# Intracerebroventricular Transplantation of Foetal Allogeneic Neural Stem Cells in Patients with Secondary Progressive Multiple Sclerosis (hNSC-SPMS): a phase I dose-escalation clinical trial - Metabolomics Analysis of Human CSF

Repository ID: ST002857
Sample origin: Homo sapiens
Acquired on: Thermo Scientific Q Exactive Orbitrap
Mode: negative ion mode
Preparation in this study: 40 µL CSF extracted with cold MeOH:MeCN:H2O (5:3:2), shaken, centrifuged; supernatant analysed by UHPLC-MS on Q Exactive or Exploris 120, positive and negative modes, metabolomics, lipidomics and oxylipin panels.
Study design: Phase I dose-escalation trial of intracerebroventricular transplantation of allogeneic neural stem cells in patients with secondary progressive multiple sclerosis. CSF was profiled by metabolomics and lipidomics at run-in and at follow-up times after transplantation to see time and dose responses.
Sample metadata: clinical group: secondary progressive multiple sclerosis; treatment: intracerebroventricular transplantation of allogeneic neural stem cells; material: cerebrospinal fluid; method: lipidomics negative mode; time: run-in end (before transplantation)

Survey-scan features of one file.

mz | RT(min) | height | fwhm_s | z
251.1507 | 1.22 | 1.6e4 | 9 | -
508.1211 | 1.22 | 1.6e4 | 5 | -
305.0233 | 1.22 | 1.3e4 | 7 | -
306.1822 | 1.22 | 1.2e4 | 4 | -
185.1285 | 1.22 | 1.2e4 | 12 | -
201.1029 | 1.22 | 1.1e4 | 8 | -
190.0869 | 1.22 | 8.2e3 | 2 | -
462.1407 | 1.22 | 8.2e3 | 3 | -
143.0451 | 1.23 | 7.1e4 | 15 | -
226.1560 | 1.23 | 1.3e4 | 6 | -
200.7268 | 1.23 | 1.3e4 | 4 | -
138.0741 | 1.23 | 1.2e4 | 9 | -
214.1889 | 1.23 | 1.1e4 | 7 | -
344.9987 | 1.23 | 1.0e4 | 3 | -
320.1977 | 1.23 | 1.0e4 | 5 | -
244.1555 | 1.23 | 9.9e3 | 7 | -
151.0695 | 1.23 | 7.9e3 | 4 | -
170.0814 | 1.24 | 2.8e4 | 19 | -
201.3222 | 1.24 | 1.5e4 | 9 | -
374.9919 | 1.24 | 1.2e4 | 10 | -
159.1015 | 1.24 | 8.9e3 | 6 | -
186.0663 | 1.24 | 8.0e3 | 2 | -
146.9648 | 1.25 | 5.8e4 | 9 | -
227.1651 | 1.25 | 2.9e4 | 65 | -
274.1563 | 1.25 | 1.8e4 | 9 | -
195.1383 | 1.25 | 1.7e4 | 6 | -
259.1196 | 1.25 | 1.5e4 | 13 | -
304.1672 | 1.25 | 1.2e4 | 5 | -
399.0399 | 1.25 | 9.1e3 | 5 | -
202.9388 | 1.25 | 8.6e3 | 3 | -
157.0347 | 1.25 | 3.5e4 | 29 | -
253.2169 | 1.25 | 2.6e4 | 16 | -
319.1773 | 1.25 | 8.8e3 | 5 | -
176.0918 | 1.26 | 1.8e4 | 9 | -
241.1191 | 1.26 | 1.6e4 | 8 | -
277.1668 | 1.26 | 1.5e4 | 6 | -
212.1403 | 1.26 | 1.5e4 | 5 | -
184.0093 | 1.26 | 1.4e4 | 6 | -
155.0702 | 1.26 | 6.6e3 | 3 | -
231.1340 | 1.27 | 1.6e4 | 18 | -
235.1093 | 1.27 | 1.4e4 | 7 | -
498.1714 | 1.27 | 9.0e3 | 3 | -
168.0018 | 1.27 | 1.5e4 | 31 | -
157.0609 | 1.27 | 1.5e4 | 50 | -
188.0095 | 1.27 | 1.2e4 | 3 | -
358.0138 | 1.27 | 1.2e4 | 2 | -
183.1132 | 1.28 | 9.0e4 | 113 | -
153.1022 | 1.28 | 8.4e4 | 7 | -
203.0289 | 1.28 | 4.9e4 | 77 | -
248.0793 | 1.28 | 4.2e4 | 17 | -
216.1138 | 1.28 | 2.3e4 | 61 | -
251.1402 | 1.28 | 2.2e4 | 54 | -
160.0970 | 1.28 | 1.3e4 | 56 | -
128.0704 | 1.28 | 7.1e3 | 2 | -
150.0662 | 1.29 | 9.1e4 | 5 | -
148.0758 | 1.29 | 4.1e4 | 55 | -
186.1129 | 1.29 | 3.1e4 | 64 | -
227.0038 | 1.29 | 2.4e4 | 3 | -
267.1716 | 1.29 | 2.2e4 | 61 | -
226.1197 | 1.29 | 1.7e4 | 11 | -
292.1668 | 1.29 | 1.6e4 | 8 | -
160.0507 | 1.29 | 1.5e4 | 10 | -
258.1244 | 1.29 | 1.3e4 | 4 | -
595.1004 | 1.29 | 1.2e4 | 3 | -
189.1239 | 1.29 | 1.1e4 | 9 | -
351.0341 | 1.29 | 1.1e4 | 5 | -
308.1979 | 1.29 | 1.1e4 | 2 | -
191.1008 | 1.29 | 9.3e3 | 4 | -
186.1573 | 1.29 | 8.2e3 | 4 | -
137.0708 | 1.30 | 1.0e5 | 9 | -
199.1083 | 1.30 | 2.1e4 | 22 | -
294.1825 | 1.30 | 1.7e4 | 11 | -
242.1504 | 1.30 | 1.1e4 | 4 | -
311.2227 | 1.30 | 9.2e3 | 4 | -
299.0510 | 1.30 | 1.9e4 | 3 | -
194.9814 | 1.30 | 1.5e4 | 5 | -
179.1181 | 1.30 | 1.4e4 | 54 | -
257.2395 | 1.30 | 1.3e4 | 48 | -
262.1193 | 1.30 | 1.1e4 | 7 | -
158.9745 | 1.31 | 9.8e4 | 22 | -
360.0167 | 1.31 | 1.3e4 | 6 | -
305.0312 | 1.31 | 1.3e4 | 3 | -
238.9689 | 1.31 | 2.7e4 | 13 | -
150.0116 | 1.31 | 2.3e4 | 7 | -
252.1347 | 1.31 | 2.0e4 | 17 | -
238.8918 | 1.31 | 1.8e4 | 11 | -
163.0502 | 1.31 | 1.2e4 | 4 | -
182.1008 | 1.31 | 1.1e4 | 9 | -
151.0052 | 1.32 | 4.1e4 | 15 | -
245.1509 | 1.32 | 1.7e4 | 12 | -
190.9853 | 1.32 | 1.5e4 | 9 | -
462.1374 | 1.32 | 1.3e4 | 5 | -
316.0575 | 1.32 | 1.3e4 | 6 | -
329.0212 | 1.32 | 1.1e4 | 9 | -
189.9785 | 1.32 | 8.5e3 | 7 | -
134.0712 | 1.32 | 7.6e3 | 6 | -
255.1349 | 1.33 | 3.4e4 | 63 | -
159.0139 | 1.33 | 3.0e4 | 55 | -
141.0657 | 1.33 | 2.9e4 | 42 | -
160.9345 | 1.33 | 2.0e4 | 21 | -
400.9450 | 1.33 | 1.5e4 | 6 | -
174.9537 | 1.33 | 1.2e4 | 18 | -
447.1341 | 1.33 | 4.0e4 | 7 | -
168.1021 | 1.33 | 3.4e4 | 61 | -
223.6812 | 1.33 | 2.1e4 | 11 | -
269.0133 | 1.33 | 1.8e4 | 12 | -
173.0818 | 1.33 | 1.2e4 | 6 | -
158.1256 | 1.33 | 1.0e4 | 3 | -
167.0816 | 1.34 | 6.0e4 | 2 | -
146.9648 | 1.34 | 5.8e4 | 2 | -
173.0710 | 1.34 | 2.6e4 | 3 | -
233.1293 | 1.34 | 2.1e4 | 60 | -
499.0903 | 1.34 | 1.6e4 | 4 | -
478.2528 | 1.34 | 1.5e4 | 2 | -
301.1443 | 1.34 | 1.3e4 | 7 | -
131.0350 | 1.34 | 1.2e4 | 6 | -
238.9900 | 1.35 | 2.4e4 | 17 | -
184.1167 | 1.35 | 1.0e4 | 5 | -
149.0709 | 1.36 | 7.8e4 | 12 | -
286.1664 | 1.36 | 2.7e4 | 9 | -
242.1396 | 1.36 | 2.1e4 | 22 | -
185.0925 | 1.36 | 2.0e4 | 58 | -
213.1242 | 1.36 | 1.8e4 | 5 | -
200.1731 | 1.36 | 1.7e4 | 8 | -
200.1282 | 1.36 | 1.4e4 | 6 | -
177.9675 | 1.36 | 1.2e4 | 28 | -
222.3182 | 1.36 | 1.8e4 | 7 | -
218.9986 | 1.36 | 1.5e4 | 4 | -
144.1019 | 1.36 | 1.4e4 | 50 | -
134.0460 | 1.36 | 1.0e4 | 7 | -
146.9648 | 1.37 | 6.1e4 | 3 | -
223.1328 | 1.37 | 4.7e4 | 6 | -
377.0581 | 1.37 | 3.9e4 | 7 | 1
333.0494 | 1.37 | 3.1e4 | 5 | -
497.1673 | 1.37 | 2.7e4 | 22 | -
225.1599 | 1.37 | 2.6e4 | 21 | -
241.1558 | 1.37 | 2.4e4 | 60 | -
150.0549 | 1.37 | 1.9e4 | 25 | -
270.2151 | 1.37 | 1.6e4 | 16 | -
374.9919 | 1.37 | 1.3e4 | 5 | -
126.9037 | 1.37 | 1.1e4 | 10 | -
150.0662 | 1.37 | 8.0e4 | 6 | -
301.0055 | 1.37 | 2.5e4 | 4 | -
196.0972 | 1.37 | 2.3e4 | 11 | -
238.1198 | 1.37 | 1.6e4 | 4 | -
225.7568 | 1.37 | 1.6e4 | 10 | -
150.0741 | 1.37 | 1.2e4 | 4 | -
241.1197 | 1.37 | 1.2e4 | 3 | -
185.0818 | 1.37 | 1.1e4 | 6 | -
226.9868 | 1.38 | 7.1e4 | 5 | -
207.1134 | 1.38 | 5.9e4 | 101 | -
255.0547 | 1.38 | 2.7e4 | 6 | -
159.0554 | 1.38 | 1.9e4 | 12 | -
266.1506 | 1.38 | 1.6e4 | 4 | -
214.0979 | 1.38 | 1.3e4 | 17 | -
179.0703 | 1.38 | 1.3e4 | 11 | -
353.0140 | 1.38 | 1.3e4 | 4 | -
360.0161 | 1.38 | 1.2e4 | 3 | -
319.0336 | 1.39 | 1.1e5 | 5 | 1
167.0816 | 1.39 | 6.3e4 | 10 | -
139.0864 | 1.39 | 4.0e4 | 17 | -
220.9955 | 1.39 | 3.2e4 | 89 | -
158.0812 | 1.39 | 2.3e4 | 4 | -
254.1508 | 1.39 | 1.9e4 | 3 | -
242.2209 | 1.39 | 1.9e4 | 12 | -
399.0402 | 1.39 | 1.7e4 | 4 | -
251.1396 | 1.39 | 1.7e4 | 4 | -
375.1815 | 1.39 | 1.6e4 | 3 | -
288.1816 | 1.39 | 1.0e4 | 3 | -
136.0392 | 1.39 | 8.5e3 | 3 | -
134.8935 | 1.39 | 8.0e3 | 3 | -
148.0756 | 1.39 | 4.7e4 | 5 | -
143.0702 | 1.39 | 3.0e4 | 62 | -
206.1293 | 1.39 | 1.8e4 | 59 | -
375.0426 | 1.39 | 1.7e4 | 8 | -
301.1442 | 1.39 | 1.6e4 | 2 | -
156.1020 | 1.39 | 1.5e4 | 15 | -
146.0235 | 1.39 | 1.3e4 | 9 | -
203.1187 | 1.39 | 1.2e4 | 2 | -
201.3217 | 1.39 | 1.1e4 | 2 | -
158.9744 | 1.40 | 1.1e5 | 5 | -
137.0708 | 1.40 | 8.8e4 | 2 | -
299.0509 | 1.40 | 2.2e4 | 4 | -
219.0073 | 1.40 | 1.9e4 | 27 | -
245.1509 | 1.40 | 1.9e4 | 4 | -
130.0860 | 1.40 | 1.3e4 | 9 | -
166.0612 | 1.40 | 1.2e4 | 3 | -
595.0999 | 1.40 | 1.1e4 | 3 | -
217.0987 | 1.40 | 9.3e3 | 2 | -
202.0288 | 1.41 | 6.1e4 | 9 | -
300.0438 | 1.41 | 4.0e4 | 9 | -
200.7280 | 1.41 | 1.0e4 | 2 | -
226.1440 | 1.41 | 2.6e4 | 30 | -
522.0832 | 1.41 | 1.5e4 | 3 | -
138.0912 | 1.41 | 9.5e3 | 7 | -
129.0445 | 1.41 | 6.2e3 | 3 | -
140.0705 | 1.42 | 7.5e4 | 11 | -
148.0756 | 1.42 | 5.1e4 | 2 | -
294.1824 | 1.42 | 1.2e4 | 2 | -
173.0922 | 1.42 | 1.2e4 | 4 | -
